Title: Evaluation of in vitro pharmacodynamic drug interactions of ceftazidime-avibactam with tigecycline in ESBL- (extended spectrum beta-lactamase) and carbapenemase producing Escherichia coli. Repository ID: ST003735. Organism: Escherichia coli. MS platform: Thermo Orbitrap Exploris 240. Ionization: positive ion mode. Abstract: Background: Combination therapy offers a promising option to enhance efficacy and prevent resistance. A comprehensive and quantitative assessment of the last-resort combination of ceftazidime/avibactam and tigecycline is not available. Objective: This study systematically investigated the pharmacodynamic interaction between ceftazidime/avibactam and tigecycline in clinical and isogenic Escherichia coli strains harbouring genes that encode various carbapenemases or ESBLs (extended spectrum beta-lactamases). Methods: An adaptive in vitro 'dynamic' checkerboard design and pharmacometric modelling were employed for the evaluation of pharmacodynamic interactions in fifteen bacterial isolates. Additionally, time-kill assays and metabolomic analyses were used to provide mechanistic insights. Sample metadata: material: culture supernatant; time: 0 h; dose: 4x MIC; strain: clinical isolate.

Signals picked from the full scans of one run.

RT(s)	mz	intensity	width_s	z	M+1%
446	312.153	3.3e6	5	1	16
446	299.100	3.0e6	4	1	12
446	509.211	2.3e6	5	1	22
446	143.081	1.4e6	7	-	-
446	313.121	1.0e6	8	-	-
446	387.139	5.8e5	5	-	-
447	581.328	2.2e6	5	1	29
447	452.190	2.1e6	6	1	25
447	376.127	2.0e6	4	-	-
447	400.207	1.5e6	6	1	17
447	489.302	1.2e6	5	-	-
447	396.164	1.0e6	3	-	-
447	650.289	8.5e5	6	1	28
447	271.153	8.0e5	4	-	-
447	291.074	7.9e5	3	-	-
447	565.237	7.0e5	4	-	-
447	351.077	6.6e5	6	-	-
447	498.268	6.2e5	4	-	-
447	425.179	6.1e5	6	-	-
447	438.174	5.8e5	4	-	-
447	190.120	5.1e5	5	-	-
448	366.082	2.8e6	3	-	-
448	74.060	1.9e6	6	-	-
448	123.044	1.3e6	12	1	10
448	221.137	9.6e5	6	-	-
448	219.141	8.6e5	6	-	-
449	513.172	5.6e6	4	-	-
449	183.113	5.1e6	4	1	12
449	622.164	3.5e6	3	-	-
449	265.035	2.0e6	5	-	-
449	433.219	1.7e6	6	1	18
449	483.161	1.5e6	4	-	-
449	219.127	7.0e5	9	-	-
449	155.118	7.0e5	6	-	-
449	507.211	6.4e5	5	1	35
449	383.100	5.9e5	6	-	-
449	308.111	5.8e5	5	-	-
449	293.162	5.4e5	6	-	-
449	275.139	5.3e5	6	-	-
450	345.144	5.8e6	7	1	21
450	346.197	2.2e6	6	1	15
450	521.117	2.0e6	4	-	-
450	384.153	6.3e5	6	-	-
450	490.146	5.0e5	6	-	-
450	714.190	5.0e5	5	1	26
451	147.044	1.4e6	12	-	-
451	514.075	7.0e5	5	-	-
451	171.075	5.9e5	12	-	-
452	323.057	4.5e6	6	1	9
452	188.101	2.4e6	11	1	5
452	333.084	1.8e6	5	1	21
452	440.166	1.5e6	5	1	20
452	119.049	9.4e5	12	-	-
452	297.048	7.5e5	5	-	-
452	210.064	7.3e5	4	-	-
452	62.060	5.5e5	10	-	-
453	259.092	2.0e6	6	1	14
453	284.100	1.6e6	5	-	-
453	555.133	1.6e6	5	1	21
453	458.108	1.0e6	6	1	20
453	517.177	9.7e5	4	1	19
453	593.088	9.5e5	4	1	22
453	371.040	6.3e5	6	-	-
453	477.022	5.6e5	5	1	20
453	246.145	5.2e5	5	-	-
453	631.044	5.1e5	5	-	-
454	335.004	4.8e6	6	1	13
454	382.137	4.1e6	5	1	18
454	372.960	1.8e6	6	1	11
454	420.093	7.3e5	6	-	-
455	104.070	3.1e6	14	1	4
455	87.044	1.1e6	6	-	-
455	86.060	9.9e5	6	-	-
455	122.924	8.4e5	5	-	-
455	329.030	7.8e5	7	-	-
455	379.007	5.5e5	5	-	-
455	277.118	5.5e5	5	-	-
456	570.324	1.7e6	5	1	27
456	247.129	1.3e6	4	-	-
456	608.279	5.7e5	5	-	-
457	407.265	5.8e6	5	1	20
457	281.101	3.3e6	5	1	11
457	292.117	2.2e6	3	-	-
457	400.201	1.3e6	4	1	19
457	239.154	1.2e6	5	-	-
457	337.056	1.1e6	4	-	-
457	445.221	1.1e6	6	1	31
457	299.100	9.9e5	4	-	-
457	473.227	8.9e5	5	1	23
457	254.161	7.6e5	5	-	-
457	144.102	6.1e5	16	-	-
457	439.242	5.8e5	6	-	-
458	120.081	2.5e6	34	-	-
458	265.035	1.6e6	6	1	11
458	164.091	1.1e6	4	-	-
458	146.081	7.8e5	5	-	-
458	244.213	5.7e5	5	-	-
459	242.150	5.5e6	5	1	11
459	338.171	5.6e5	6	1	12
460	433.219	8.2e5	6	-	-
460	471.256	5.0e5	9	-	-
461	233.149	3.7e6	7	1	10
461	327.017	7.0e5	6	-	-
461	313.163	5.5e5	6	-	-
462	150.058	5.3e6	14	-	-
462	411.236	9.7e5	5	1	18
462	397.221	5.3e5	5	-	-
463	275.207	5.1e6	20	1	13
463	289.061	4.0e6	4	1	7
463	509.211	1.8e6	5	1	23
463	303.202	1.7e6	6	1	15
463	592.248	1.6e6	6	1	28
463	404.169	1.3e6	5	1	16
463	273.088	8.6e5	4	-	-
463	438.174	7.2e5	5	-	-
463	521.248	6.7e5	6	-	-
463	593.341	6.6e5	5	1	28
463	759.342	5.7e5	5	1	36
463	233.095	5.2e5	6	-	-
463	190.053	5.2e5	4	-	-
464	382.197	4.8e6	7	1	17
464	420.153	2.4e6	6	1	19
464	328.126	2.1e6	5	1	15
464	500.355	1.1e6	6	1	25
464	571.265	9.9e5	8	1	26
464	447.244	8.4e5	6	1	22
464	427.255	6.1e5	6	-	-
464	589.366	5.7e5	7	1	30
464	284.100	5.4e5	10	-	-
464	778.348	5.2e5	7	1	36
465	454.302	2.5e6	10	1	23
465	555.385	1.9e6	8	1	34
465	257.090	5.6e5	7	-	-
466	225.098	5.1e6	6	1	9
466	173.128	2.8e6	6	1	9
466	201.123	2.1e6	7	1	10
466	400.207	9.9e5	8	1	26
466	215.127	9.9e5	5	-	-
466	277.085	9.7e5	6	-	-
466	462.198	6.2e5	6	-	-
466	155.081	5.5e5	5	-	-
467	199.107	1.6e6	6	-	-
467	300.203	1.1e6	6	1	14
467	173.092	8.5e5	6	-	-
467	143.081	7.9e5	7	-	-
467	374.114	5.1e5	5	-	-
467	272.197	2.1e6	9	1	16
467	554.292	1.2e6	12	-	-
468	150.058	5.4e6	8	-	-
468	452.190	3.0e6	6	1	21
468	259.153	9.4e5	5	-	-
468	436.216	8.8e5	6	1	30
468	671.382	6.5e5	4	-	-
468	721.386	5.9e5	14	-	-
468	740.392	5.3e5	10	1	33
469	570.324	3.5e6	9	1	29
469	405.213	3.5e6	14	1	19
469	246.145	8.3e5	8	1	16
470	364.197	1.6e6	6	1	25
471	230.150	4.0e6	6	1	11
471	359.265	2.6e6	14	1	23
471	341.181	1.8e6	6	1	13
471	253.102	8.4e5	11	-	-
471	74.060	6.9e5	16	-	-
471	271.153	6.1e5	4	-	-
471	233.095	5.6e5	9	-	-
472	302.171	1.6e6	5	1	10
472	572.328	8.2e5	5	1	28
473	222.076	1.1e6	5	-	-
473	227.655	8.1e5	17	-	-
473	412.182	6.6e5	5	-	-
473	185.165	5.1e5	6	-	-
474	428.213	1.8e6	6	1	20
474	719.417	1.3e6	5	1	34
474	398.168	1.1e6	6	1	17
474	778.407	9.9e5	12	1	34
474	213.159	9.4e5	6	-	-
474	260.160	7.5e5	5	-	-
474	462.198	6.9e5	6	-	-
474	620.349	6.5e5	6	1	35
474	148.097	5.2e5	7	-	-
475	546.312	1.7e6	6	1	27
475	143.118	7.3e5	6	-	-
475	305.134	5.2e5	8	-	-
476	352.153	6.2e5	12	1	17
478	879.455	1.5e6	11	1	43
478	90.055	1.1e6	20	-	-
478	320.181	9.0e5	10	1	15
478	294.144	5.0e5	9	-	-
479	150.058	4.4e6	5	-	-
479	357.213	3.0e6	21	1	16
479	277.118	2.3e6	6	1	14
479	598.330	1.0e6	11	-	-
479	674.349	7.0e5	12	1	37
479	123.084	5.2e5	58	-	-
479	129.102	2.5e6	5	-	-
479	535.250	2.2e6	6	1	28
479	265.121	5.2e5	6	-	-
480	424.207	1.5e6	4	1	21
480	336.158	1.5e6	7	1	15
480	290.171	1.4e6	7	-	-
480	70.064	8.6e5	4	-	-
480	463.185	8.2e5	7	-	-
480	341.134	6.5e5	5	-	-
481	217.082	3.9e6	3	1	7
481	385.124	9.1e5	4	-	-
482	338.050	9.4e5	10	-	-
482	340.047	7.8e5	11	-	-
483	285.047	7.5e5	11	-	-
483	713.065	6.7e5	10	-	-
484	74.060	1.0e6	13	-	-
484	287.044	4.9e5	11	-	-
485	277.085	4.7e6	8	1	11
485	253.118	2.0e6	17	1	15
486	292.129	8.8e5	9	1	15
486	227.139	7.5e5	15	1	17
487	305.134	4.6e6	6	1	13
487	263.139	2.0e6	12	-	-
487	495.211	8.0e5	7	1	22
487	229.118	7.6e5	8	-	-
487	291.170	5.2e5	12	-	-
487	245.149	4.9e5	11	-	-
488	185.092	1.4e6	6	1	12
488	258.108	1.3e6	6	1	18
488	146.081	1.1e6	9	-	-
488	213.087	6.2e5	11	-	-
488	247.111	6.0e5	11	-	-
488	279.170	5.4e5	12	1	24
489	359.265	1.1e6	6	-	-
489	225.123	8.9e5	12	1	14
489	199.107	8.8e5	8	-	-
489	165.054	7.6e5	18	-	-
489	291.133	7.5e5	10	1	22
489	400.207	7.2e5	6	1	21
489	447.244	6.7e5	6	1	18
489	385.219	6.0e5	14	-	-
490	166.086	4.9e6	6	-	-
490	130.050	2.7e6	10	1	7
490	257.149	2.7e6	11	1	12
490	267.101	2.0e6	6	1	12
490	267.108	1.5e6	5	1	14
490	241.154	8.6e5	14	-	-
490	148.060	7.2e5	12	-	-
490	322.139	7.2e5	6	1	16
490	205.064	6.7e5	5	-	-
490	102.055	6.0e5	8	-	-
490	281.149	5.9e5	10	-	-
490	305.113	4.9e5	6	-	-
491	72.081	5.8e6	11	-	-
491	174.087	3.6e6	6	-	-
491	230.150	3.3e6	7	1	12
491	245.077	1.6e6	5	1	10
491	169.097	1.5e6	6	-	-
491	336.158	1.3e6	6	-	-
491	211.144	1.0e6	11	1	13
491	320.181	9.0e5	8	-	-
491	265.154	8.8e5	12	-	-
491	531.276	8.3e5	6	1	30
491	197.128	7.0e5	11	-	-
491	527.282	7.0e5	6	1	26
491	291.097	6.7e5	4	-	-
491	171.076	6.2e5	5	-	-
491	207.080	5.7e5	6	-	-
491	127.050	5.4e5	12	-	-
492	401.287	2.2e6	6	1	21
492	283.126	9.7e5	4	-	-
492	387.271	8.3e5	4	-	-
492	435.271	7.4e5	5	-	-
492	239.139	7.3e5	11	1	17
493	174.013	4.8e6	5	1	6
493	162.998	2.0e6	4	-	-
493	184.979	1.6e6	4	-	-
493	299.959	1.0e6	3	-	-
493	265.116	7.0e5	5	-	-
494	352.897	5.4e6	9	1	4
494	546.830	2.3e6	9	-	-
494	309.988	2.1e6	5	-	-
494	682.804	1.5e6	7	1	10
494	252.967	1.3e6	4	-	-
494	750.792	1.3e6	7	-	-
494	616.814	1.2e6	8	1	8
494	263.097	1.2e6	6	1	12
494	818.779	8.3e5	7	-	-
494	242.001	7.1e5	5	-	-
494	331.085	5.3e5	6	-	-
494	132.987	5.0e5	8	-	-
495	556.859	5.2e6	7	1	9
495	624.846	4.5e6	7	1	8
495	692.833	3.1e6	6	1	9
495	160.034	2.8e6	9	1	5
495	760.820	2.3e6	6	1	15
495	838.836	1.5e6	6	1	18
495	828.808	1.3e6	6	1	23
495	296.009	1.1e6	7	1	11
495	752.789	8.2e5	7	-	-
495	820.776	5.9e5	6	-	-
495	312.040	5.7e5	7	-	-
495	896.795	5.4e5	6	1	22
495	298.025	5.0e5	6	-	-
496	634.875	5.7e6	6	1	11
496	702.862	3.8e6	6	1	12
496	770.849	2.3e6	6	1	14
496	294.938	2.0e6	7	1	6
496	162.050	1.0e6	9	-	-
497	176.066	1.4e6	8	-	-
497	134.019	5.0e5	8	-	-
499	548.827	1.4e6	8	-	-
499	463.065	5.6e5	5	-	-
500	410.856	3.5e6	11	1	6
500	478.843	2.3e6	10	-	-
500	327.090	1.5e6	5	1	10
500	480.840	1.5e6	10	-	-
500	395.077	9.9e5	6	1	15
500	604.789	9.3e5	6	-	-
500	606.786	9.0e5	11	-	-
500	674.773	7.6e5	6	-	-
500	672.776	7.0e5	9	-	-
500	742.760	5.3e5	8	-	-
500	297.189	5.3e5	4	-	-
501	82.945	5.4e6	14	-	-
501	261.144	2.6e6	7	1	15
501	305.108	2.6e6	6	1	11
501	400.827	2.3e6	6	-	-
501	402.824	2.2e6	6	-	-
501	342.868	1.7e6	6	-	-
501	208.891	1.6e6	7	-	-
501	468.814	1.4e6	6	-	-
501	470.811	1.4e6	6	-	-
501	283.126	1.2e6	6	1	8
501	538.798	1.2e6	6	-	-
501	536.802	1.1e6	6	-	-
501	344.865	1.1e6	6	-	-
501	458.785	9.0e5	6	-	-
501	596.757	8.7e5	5	-	-
501	528.770	8.3e5	6	-	-
501	445.250	7.9e5	6	1	14
501	385.049	7.4e5	6	1	15
501	404.821	7.4e5	6	-	-
501	423.269	6.4e5	6	-	-
501	654.715	5.9e5	5	-	-
501	594.760	5.8e5	6	-	-
501	664.744	5.7e5	5	-	-
501	662.747	5.4e5	5	-	-
501	457.253	4.9e5	12	1	22
502	206.894	2.2e6	7	-	-
502	392.795	1.4e6	7	-	-
502	460.782	1.2e6	6	-	-
502	390.798	1.1e6	7	-	-
502	332.839	7.7e5	6	-	-
502	526.773	7.6e5	6	-	-
502	518.741	7.5e5	6	-	-
502	450.754	7.1e5	7	-	-
502	394.792	6.5e5	7	-	-
502	586.728	6.3e5	5	-	-
502	334.837	6.1e5	7	-	-
502	322.811	6.0e5	7	-	-
502	452.751	5.3e5	6	-	-
502	479.235	5.3e5	6	1	30
502	448.757	5.2e5	7	-	-
502	442.722	5.1e5	6	-	-
502	508.712	5.0e5	7	-	-
502	363.067	5.0e5	6	-	-
503	256.820	8.2e5	7	-	-
503	324.808	7.0e5	7	-	-
503	198.862	6.9e5	7	-	-
503	432.693	6.8e5	6	-	-
503	254.823	6.7e5	7	-	-
503	440.725	6.1e5	7	-	-
503	382.766	6.0e5	7	-	-
503	252.132	5.2e5	7	-	-
503	316.776	5.1e5	6	-	-
504	166.086	3.1e6	7	-	-
504	72.081	3.0e6	5	-	-
504	430.696	8.8e5	6	-	-
504	196.865	7.7e5	7	-	-
504	314.779	7.5e5	6	-	-
504	312.782	5.0e5	6	-	-
505	230.150	2.9e6	11	1	10
506	242.150	7.3e5	12	1	12
507	166.086	3.9e6	4	-	-
507	72.081	3.8e6	4	-	-
507	164.920	1.2e6	17	-	-
507	435.271	6.1e5	12	1	28
508	247.108	5.8e5	5	-	-
509	86.096	5.6e6	14	-	-
509	263.098	2.4e6	7	1	10
509	313.124	1.1e6	6	1	14
509	331.085	7.6e5	6	1	15
509	291.092	6.6e5	7	1	11
510	320.119	5.8e5	13	1	14
510	261.046	5.6e5	5	-	-
510	401.177	5.2e5	8	1	22
511	118.086	5.5e6	7	-	-
511	70.065	5.3e6	8	-	-
511	72.081	4.4e6	4	-	-
512	379.195	1.6e6	6	1	16
512	219.071	7.2e5	6	-	-
512	129.102	6.2e5	7	-	-
512	142.938	5.8e5	19	-	-
513	276.155	2.0e6	7	1	12
